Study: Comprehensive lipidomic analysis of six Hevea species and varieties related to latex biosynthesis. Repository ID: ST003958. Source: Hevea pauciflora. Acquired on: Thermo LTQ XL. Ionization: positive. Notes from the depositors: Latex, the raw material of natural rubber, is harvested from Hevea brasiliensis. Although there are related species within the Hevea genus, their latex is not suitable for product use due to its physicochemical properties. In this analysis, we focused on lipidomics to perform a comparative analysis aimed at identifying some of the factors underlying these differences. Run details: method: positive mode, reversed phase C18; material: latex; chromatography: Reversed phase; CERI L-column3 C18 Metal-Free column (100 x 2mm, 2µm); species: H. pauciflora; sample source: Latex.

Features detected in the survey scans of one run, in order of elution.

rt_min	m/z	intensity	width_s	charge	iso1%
26.07	928.2	3.8e3	33	-	-
26.14	971.7	7.5e3	20	-	-
26.21	415.0	6.7e3	170	-	-
26.21	532.3	5.1e3	94	-	-
26.21	1130.9	5.1e3	32	-	-
26.28	221.1	4.6e3	45	-	-
26.34	443.4	8.2e3	28	-	-
26.34	567.5	8.2e3	28	-	-
26.34	966.8	6.8e3	24	-	-
26.41	893.8	4.1e3	40	-	-
26.48	763.3	5.3e3	32	-	-
26.48	519.2	4.5e3	97	-	-
26.54	597.4	9.1e3	48	-	-
26.54	813.2	7.4e3	36	-	-
26.61	764.7	7.1e3	24	-	-
26.61	327.3	6.9e3	159	-	-
26.68	219.2	5.1e3	61	-	-
26.75	291.2	6.0e3	36	-	-
26.81	928.2	5.8e3	24	-	-
26.81	885.2	4.6e3	36	-	-
26.95	509.5	5.3e3	20	-	-
27.08	1051.9	7.6e3	20	-	-
27.08	263.2	6.9e3	61	-	-
27.08	649.5	5.6e3	24	-	-
27.08	415.3	4.3e3	65	-	-
27.15	664.5	9.3e3	53	-	-
27.15	1095.9	9.1e3	36	-	-
27.15	563.5	7.5e3	20	-	-
27.15	535.5	6.4e3	56	-	-
27.15	851.7	4.9e3	20	-	-
27.22	942.8	7.4e3	73	-	-
27.22	850.7	5.6e3	36	-	-
27.22	1179.1	5.0e3	20	-	-
27.29	503.1	5.5e3	56	-	-
27.35	766.7	4.7e3	24	-	-
27.42	415.0	6.0e3	273	-	-
27.49	970.8	4.4e3	20	-	-
27.49	783.4	3.9e3	28	-	-
27.55	203.1	8.4e3	28	-	-
27.55	331.2	6.7e3	121	-	-
